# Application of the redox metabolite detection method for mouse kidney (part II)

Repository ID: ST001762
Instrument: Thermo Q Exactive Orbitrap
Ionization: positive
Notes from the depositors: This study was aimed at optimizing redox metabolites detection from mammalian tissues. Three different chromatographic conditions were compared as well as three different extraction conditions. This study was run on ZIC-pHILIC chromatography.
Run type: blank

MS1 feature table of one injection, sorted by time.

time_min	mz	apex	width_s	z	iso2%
6.70	424.363	2.8e5	35	-	-
6.70	196.133	2.5e5	37	-	-
6.70	664.462	2.5e5	46	-	-
6.70	502.850	2.3e5	7	-	-
6.70	247.227	2.2e5	24	-	-
6.70	380.337	1.9e5	34	-	-
6.70	139.112	1.5e5	47	-	-
6.70	224.128	1.5e5	9	-	-
6.70	506.470	1.4e5	37	-	-
6.70	428.158	1.3e5	27	-	-
6.70	171.053	1.3e5	40	-	-
6.70	349.197	1.3e5	12	-	-
6.72	171.106	4.4e5	53	-	-
6.72	480.335	1.7e5	38	-	-
6.72	473.322	1.3e5	15	-	-
6.72	299.144	1.2e5	6	-	-
6.72	265.179	1.1e5	16	-	-
6.72	211.675	1.1e5	10	-	-
6.75	576.411	3.0e5	119	-	-
6.75	71.073	2.3e5	109	-	-
6.75	308.279	2.0e5	46	-	-
6.75	526.395	1.9e5	44	-	-
6.75	592.936	1.8e5	9	-	-
6.75	248.160	1.6e5	12	-	-
6.75	173.154	1.5e5	10	-	-
6.75	355.117	1.2e5	25	-	-
6.75	403.361	1.2e5	12	-	-
6.75	400.254	1.2e5	6	-	-
6.75	235.153	9.9e4	21	-	-
6.77	340.394	3.5e5	94	1	-
6.77	502.349	2.6e5	41	-	-
6.77	876.799	2.0e5	21	-	-
6.77	130.086	1.3e5	16	-	-
6.80	371.316	4.4e5	77	-	-
6.80	171.123	2.2e5	9	-	-
6.80	546.374	2.1e5	43	-	-
6.80	568.387	2.1e5	55	-	-
6.80	504.382	1.7e5	9	-	-
6.80	144.113	1.6e5	16	-	-
6.80	214.180	1.5e5	9	-	-
6.80	309.227	1.3e5	16	-	-
6.80	188.092	1.3e5	24	-	-
6.80	305.251	1.1e5	19	-	-
6.80	428.373	1.1e5	16	-	-
6.80	169.170	9.4e4	16	-	-
6.82	304.300	3.2e5	105	-	-
6.82	550.410	2.0e5	19	-	-
6.82	271.151	1.7e5	28	-	-
6.82	158.081	1.4e5	27	-	-
6.82	614.484	1.4e5	19	-	-
6.82	235.119	1.2e5	19	-	-
6.85	620.437	2.5e5	46	-	-
6.85	483.416	1.7e5	19	-	-
6.85	502.850	1.6e5	9	-	-
6.87	322.295	3.6e5	94	-	-
6.87	274.274	3.0e5	38	-	-
6.87	239.128	2.3e5	211	-	-
6.87	232.040	1.7e5	35	-	-
6.87	185.117	1.6e5	41	-	-
6.87	149.117	1.5e5	12	-	-
6.87	237.196	1.4e5	27	-	-
6.87	612.183	1.1e5	9	-	-
6.90	171.121	5.9e5	44	-	-
6.90	171.138	5.4e5	402	-	-
6.90	494.348	5.2e5	136	-	-
6.90	228.196	5.1e5	96	-	-
6.90	392.288	4.9e5	134	-	-
6.90	403.233	4.3e5	143	-	-
6.90	388.342	3.9e5	21	-	-
6.90	190.099	3.0e5	27	-	-
6.90	478.438	2.9e5	34	-	-
6.90	444.332	2.4e5	52	-	-
6.90	522.379	2.3e5	121	-	-
6.90	526.431	2.1e5	94	-	-
6.90	103.956	2.0e5	47	-	-
6.90	618.505	1.6e5	15	-	-
6.90	849.330	1.6e5	16	-	-
6.90	240.142	1.6e5	10	-	-
6.90	465.377	1.6e5	21	-	-
6.90	466.430	1.0e5	6	-	-
6.92	226.180	3.9e5	53	-	-
6.92	371.327	2.4e5	35	-	-
6.92	180.110	2.4e5	62	-	-
6.92	546.876	1.9e5	31	-	-
6.92	232.169	1.7e5	152	-	-
6.92	282.221	1.5e5	15	-	-
6.92	204.088	1.4e5	21	-	-
6.92	292.284	1.3e5	13	-	-
6.92	186.185	1.3e5	16	-	-
6.92	205.137	1.3e5	7	-	-
6.94	520.333	4.6e5	32	1	-
6.94	422.338	1.9e5	50	-	-
6.94	111.055	1.9e5	9	-	-
6.94	301.293	1.3e5	19	-	-
6.94	280.175	1.3e5	12	-	-
6.94	250.988	1.2e5	12	-	-
6.97	343.295	5.9e5	28	-	-
6.97	482.414	4.8e5	174	-	-
6.97	608.385	3.0e5	9	-	-
6.97	288.253	2.9e5	40	-	-
